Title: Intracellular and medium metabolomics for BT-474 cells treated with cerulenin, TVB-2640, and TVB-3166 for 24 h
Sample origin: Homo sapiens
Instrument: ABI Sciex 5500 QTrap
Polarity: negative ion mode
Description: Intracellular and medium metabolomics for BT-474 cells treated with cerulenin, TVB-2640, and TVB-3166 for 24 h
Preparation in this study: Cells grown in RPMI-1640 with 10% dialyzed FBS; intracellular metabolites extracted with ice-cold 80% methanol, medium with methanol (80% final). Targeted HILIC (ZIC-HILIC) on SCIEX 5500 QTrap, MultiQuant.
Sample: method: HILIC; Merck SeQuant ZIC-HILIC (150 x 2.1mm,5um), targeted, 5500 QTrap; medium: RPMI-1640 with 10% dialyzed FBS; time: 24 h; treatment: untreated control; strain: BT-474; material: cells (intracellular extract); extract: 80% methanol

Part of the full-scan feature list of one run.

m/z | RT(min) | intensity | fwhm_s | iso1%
93.035 | 0.83 | 2.4e2 | 6 | -
269.249 | 1.42 | 2.3e4 | 22 | -
253.217 | 1.56 | 1.1e5 | 23 | -
255.230 | 1.60 | 5.5e5 | 22 | -
227.202 | 1.60 | 3.8e4 | 20 | -
78.960 | 1.63 | 2.3e4 | 5 | -
78.960 | 1.63 | 2.3e4 | 7 | -
78.960 | 1.63 | 1.2e4 | 7 | -
93.035 | 1.64 | 5.1e5 | 5 | -
195.045 | 1.64 | 3.3e5 | 5 | -
88.052 | 1.73 | 6.4e4 | 15 | -
78.960 | 2.20 | 3.3e2 | 3 | -
78.960 | 2.42 | 2.5e2 | 4 | -
93.035 | 2.76 | 2.6e6 | 3 | -
195.045 | 2.76 | 1.6e6 | 3 | -
78.960 | 2.77 | 7.4e4 | 7 | -
88.052 | 2.78 | 2.4e6 | 3 | -
59.014 | 2.78 | 9.7e5 | 109 | -
73.030 | 2.79 | 1.2e6 | 3 | -
78.960 | 2.80 | 9.2e4 | 6 | -
78.960 | 2.80 | 9.0e4 | 6 | -
71.014 | 3.00 | 2.1e5 | 18 | -
87.009 | 3.01 | 1.4e5 | 18 | -
44.998 | 3.85 | 1.3e6 | 120 | -
147.045 | 3.85 | 7.8e5 | 18 | -
78.960 | 4.08 | 8.2e2 | 3 | -
78.960 | 4.11 | 1.6e3 | 21 | -
78.960 | 4.24 | 1.2e3 | 6 | -
78.960 | 4.25 | 2.5e3 | 3 | -
78.960 | 4.39 | 7.6e3 | 6 | -
88.040 | 4.49 | 7.1e4 | 8 | -
408.011 | 4.58 | 6.9e3 | 3 | -
78.960 | 4.63 | 2.8e4 | 6 | -
408.011 | 4.65 | 1.5e4 | 5 | -
78.960 | 4.66 | 3.4e4 | 5 | -
408.011 | 4.67 | 1.3e4 | 2 | -
78.960 | 4.72 | 2.8e4 | 3 | -
408.011 | 4.72 | 1.2e4 | 4 | -
78.960 | 4.76 | 2.0e4 | 5 | -
78.960 | 4.83 | 6.6e3 | 3 | -
408.011 | 4.83 | 2.6e3 | 7 | -
78.960 | 4.86 | 3.7e3 | 3 | -
78.960 | 4.95 | 3.3e5 | 11 | -
408.011 | 4.97 | 2.7e4 | 9 | -
408.011 | 5.00 | 1.9e4 | 3 | -
408.011 | 5.07 | 5.7e3 | 6 | -
408.011 | 5.10 | 4.6e3 | 3 | -
78.960 | 5.12 | 2.4e4 | 5 | -
408.011 | 5.14 | 3.5e3 | 3 | -
408.011 | 5.20 | 1.7e3 | 5 | -
408.011 | 5.21 | 1.5e3 | 3 | -
87.009 | 5.24 | 5.5e4 | 25 | -
78.960 | 5.36 | 5.6e3 | 4 | -
78.960 | 5.37 | 7.3e3 | 3 | -
408.011 | 5.39 | 5.5e3 | 4 | -
408.011 | 5.44 | 2.3e4 | 4 | -
78.960 | 5.46 | 1.0e5 | 3 | -
408.011 | 5.48 | 6.2e4 | 5 | -
78.960 | 5.49 | 1.9e5 | 2 | -
408.011 | 5.49 | 7.7e4 | 3 | -
408.011 | 5.52 | 1.5e5 | 8 | -
78.960 | 5.53 | 3.4e5 | 2 | -
78.960 | 5.56 | 4.0e5 | 3 | -
79.957 | 5.56 | 9.8e3 | 7 | -
408.011 | 5.57 | 1.6e5 | 4 | -
78.960 | 5.59 | 3.6e5 | 6 | -
408.011 | 5.62 | 1.0e5 | 3 | -
78.960 | 5.63 | 2.4e5 | 3 | -
408.011 | 5.63 | 8.4e4 | 2 | -
408.011 | 5.64 | 7.8e4 | 3 | -
78.960 | 5.66 | 1.5e5 | 3 | -
408.011 | 5.67 | 5.1e4 | 3 | -
78.960 | 5.69 | 9.8e4 | 3 | -
78.960 | 5.71 | 6.4e4 | 3 | -
408.011 | 5.71 | 2.3e4 | 3 | -
78.960 | 5.77 | 3.0e4 | 3 | -
87.009 | 5.77 | 1.1e4 | 6 | -
120.012 | 5.81 | 1.6e5 | 4 | -
408.011 | 5.81 | 1.1e4 | 3 | -
408.011 | 5.87 | 4.6e3 | 3 | -
78.960 | 5.90 | 1.1e4 | 4 | -
408.011 | 5.91 | 5.4e3 | 4 | -
408.011 | 5.94 | 3.7e3 | 4 | -
78.960 | 5.94 | 2.3e3 | 5 | -
78.960 | 5.96 | 1.0e4 | 4 | -
408.011 | 5.97 | 4.1e3 | 4 | -
78.960 | 5.99 | 8.6e3 | 5 | -
408.011 | 5.99 | 2.3e3 | 4 | -
408.011 | 6.08 | 2.6e3 | 5 | -
78.960 | 6.12 | 3.8e4 | 3 | -
272.900 | 6.13 | 7.8e5 | 11 | -
408.011 | 6.15 | 9.2e3 | 4 | -
78.960 | 6.17 | 7.2e4 | 6 | -
88.040 | 6.20 | 7.6e4 | 3 | -
408.011 | 6.20 | 1.5e4 | 4 | -
78.960 | 6.22 | 4.4e4 | 4 | -
78.960 | 6.28 | 3.0e5 | 5 | -
78.960 | 6.31 | 3.2e5 | 3 | -
87.009 | 6.31 | 5.8e3 | 23 | -
88.040 | 6.33 | 1.8e6 | 4 | -
408.011 | 6.33 | 1.4e5 | 8 | -
78.960 | 6.34 | 4.0e5 | 7 | -
408.011 | 6.34 | 1.4e5 | 7 | -
88.040 | 6.36 | 2.4e6 | 4 | -
88.040 | 6.41 | 2.2e6 | 4 | -
102.056 | 6.42 | 1.3e7 | 13 | -
128.035 | 6.42 | 7.5e6 | 11 | -
78.960 | 6.45 | 1.0e5 | 3 | -
79.957 | 6.49 | 2.0e6 | 9 | -
115.004 | 6.62 | 2.5e6 | 5 | -
408.011 | 6.62 | 8.0e3 | 3 | -
88.040 | 6.67 | 8.5e6 | 5 | -
115.004 | 6.67 | 2.5e6 | 3 | -
78.960 | 6.67 | 1.3e4 | 4 | -
408.011 | 6.67 | 4.5e3 | 6 | -
71.014 | 6.69 | 3.3e5 | 6 | -
88.040 | 6.70 | 8.2e6 | 10 | -
115.004 | 6.70 | 2.5e6 | 4 | -
87.009 | 6.70 | 1.4e4 | 13 | -
78.960 | 6.72 | 1.1e4 | 11 | -
408.011 | 6.72 | 4.0e3 | 3 | -
115.004 | 6.76 | 1.6e6 | 4 | -
408.011 | 6.76 | 4.3e3 | 4 | -
78.960 | 6.76 | 1.0e3 | 4 | -
120.012 | 6.77 | 2.0e4 | 32 | -
115.004 | 6.79 | 5.2e5 | 4 | -
408.011 | 6.79 | 2.9e3 | 5 | -
408.011 | 6.84 | 2.9e3 | 5 | -
73.033 | 6.91 | 5.7e5 | 11 | -
99.009 | 6.91 | 7.9e4 | 11 | -
161.046 | 6.91 | 5.2e2 | 12 | -
408.011 | 6.93 | 1.8e3 | 4 | -
78.960 | 6.95 | 7.1e3 | 10 | -
408.011 | 6.95 | 1.8e3 | 4 | -
78.960 | 6.98 | 9.7e2 | 10 | -
78.960 | 7.09 | 1.9e3 | 10 | -
78.960 | 7.11 | 1.3e3 | 8 | -
408.011 | 7.13 | 2.1e3 | 7 | -
408.011 | 7.15 | 3.3e3 | 15 | -
78.960 | 7.20 | 7.8e3 | 11 | -
408.011 | 7.20 | 2.7e3 | 10 | -
408.011 | 7.23 | 2.2e3 | 8 | -
120.012 | 7.32 | 4.8e4 | 11 | -
74.007 | 7.32 | 1.7e4 | 11 | -
408.011 | 7.36 | 4.0e2 | 5 | -
408.011 | 7.46 | 1.9e3 | 7 | -
78.960 | 7.48 | 4.8e3 | 15 | -
426.020 | 7.48 | 3.1e2 | 8 | -
408.011 | 7.50 | 5.2e3 | 5 | -
115.004 | 7.52 | 8.5e6 | 12 | -
71.014 | 7.52 | 3.8e6 | 12 | -
71.014 | 7.54 | 1.0e6 | 10 | -
408.011 | 7.55 | 9.4e3 | 5 | -
408.011 | 7.57 | 1.7e3 | 8 | -
408.011 | 7.61 | 1.0e4 | 6 | -
408.011 | 7.69 | 4.2e3 | 3 | -
78.960 | 7.69 | 3.2e3 | 4 | -
74.007 | 7.85 | 7.8e2 | 7 | -
408.011 | 7.87 | 5.9e3 | 3 | -
78.960 | 7.89 | 3.4e3 | 16 | -
408.011 | 7.93 | 7.3e3 | 5 | -
426.020 | 7.93 | 4.9e3 | 10 | -
408.011 | 7.95 | 7.6e3 | 7 | -
78.960 | 7.97 | 4.5e3 | 14 | -
408.011 | 7.99 | 5.8e3 | 6 | -
87.009 | 8.01 | 1.2e4 | 25 | -
408.011 | 8.01 | 4.1e3 | 6 | -
78.960 | 8.05 | 2.1e3 | 5 | -
408.011 | 8.24 | 1.0e3 | 5 | -
78.960 | 8.27 | 5.3e3 | 10 | -
78.960 | 8.36 | 3.5e3 | 14 | -
408.011 | 8.44 | 8.0e2 | 4 | -
408.011 | 8.57 | 6.0e2 | 4 | -
111.009 | 8.86 | 5.9e6 | 32 | -
173.009 | 8.88 | 5.7e5 | 33 | -
78.960 | 8.90 | 2.8e3 | 11 | -
78.960 | 8.94 | 2.8e3 | 8 | -
408.011 | 9.06 | 6.0e2 | 11 | -
408.011 | 9.06 | 1.5e2 | 7 | -
408.011 | 9.40 | 8.0e2 | 4 | -
78.960 | 9.43 | 1.2e3 | 7 | -
131.083 | 12.90 | 2.0e6 | 18 | -
156.078 | 12.90 | 1.3e5 | 18 | -
111.009 | 15.15 | 1.4e4 | 19 | -
173.009 | 15.39 | 6.7e3 | 35 | -
